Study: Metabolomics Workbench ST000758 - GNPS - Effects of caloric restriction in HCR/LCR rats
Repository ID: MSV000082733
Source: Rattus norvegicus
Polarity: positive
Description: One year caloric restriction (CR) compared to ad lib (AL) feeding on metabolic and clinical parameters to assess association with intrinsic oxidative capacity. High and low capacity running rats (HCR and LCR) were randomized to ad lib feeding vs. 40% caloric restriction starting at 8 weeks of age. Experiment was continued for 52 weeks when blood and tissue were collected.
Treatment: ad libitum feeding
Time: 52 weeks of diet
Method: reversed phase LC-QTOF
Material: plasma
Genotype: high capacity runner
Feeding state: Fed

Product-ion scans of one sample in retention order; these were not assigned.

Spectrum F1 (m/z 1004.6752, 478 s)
365.252	47
421.311	53
494.260	97
550.325	529
577.511	49
625.509	47
649.509	46
695.499	59
768.489	133
951.737	999
969.739	56
986.662	183
1004.671	862

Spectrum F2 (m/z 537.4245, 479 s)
81.076	46
135.125	88
161.132	71
175.146	93
281.049	113
282.060	328
369.353	999
372.946	49
372.965	49
504.110	189

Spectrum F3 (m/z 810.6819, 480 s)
184.073	676
262.251	66
264.270	146
612.603	122
630.617	483
648.628	57
669.606	160
792.670	999

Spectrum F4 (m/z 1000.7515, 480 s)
337.273	12
339.288	19
369.357	13
575.500	14
577.514	17
623.502	132
637.483	22
649.522	35
661.491	13
663.502	31
765.578	16
815.613	12
817.589	11
867.635	12
867.680	23
947.716	214
947.775	22
965.666	11
965.724	129
982.761	12
983.742	18
1000.746	999

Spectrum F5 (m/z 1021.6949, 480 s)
494.268	78
550.327	541
768.492	122
950.729	55
986.669	216
1004.673	999
1021.707	429

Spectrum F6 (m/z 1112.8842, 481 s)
301.215	69
319.227	58
367.336	44
369.351	999
587.482	42
669.558	361
687.571	320
722.606	774
1112.878	191

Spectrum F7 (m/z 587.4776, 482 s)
161.134	44
203.182	46
215.178	40
313.276	204
314.275	134
367.344	62
369.354	738
370.354	91
551.503	89
552.503	869
570.350	39
570.453	64
570.504	90
587.481	999

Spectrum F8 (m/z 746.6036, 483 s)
325.215	98
369.352	999
693.559	263
711.569	102
746.594	692

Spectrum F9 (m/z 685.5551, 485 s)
147.068	53
207.033	102
221.085	211
222.084	81
243.213	53
266.999	81
267.997	55
281.052	121
282.054	72
317.211	306
341.016	514
342.016	492
355.070	307
356.070	290
359.026	87
360.031	90
369.350	999
400.985	92
401.985	84
429.087	520
430.088	951
685.555	968

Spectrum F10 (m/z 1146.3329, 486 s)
221.079	10
281.053	25
341.017	20
355.069	132
371.099	169
429.090	107
445.116	90
503.109	44
519.145	24
727.552	13
755.602	16
794.094	9
868.481	23
1026.571	12
1026.614	9
1086.590	19
1086.644	90
1086.676	21
1086.711	19
1111.289	127
1142.657	29
1146.326	999

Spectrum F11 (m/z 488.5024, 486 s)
89.059	170
107.070	332
107.084	95
275.251	82
275.266	23
289.269	341
359.218	80
453.248	90
471.316	153
471.465	61
471.482	297
488.505	999

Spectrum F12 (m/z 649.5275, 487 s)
59.063	107
134.093	12
264.259	33
547.467	16
562.410	32
631.609	257
647.491	26
649.529	999
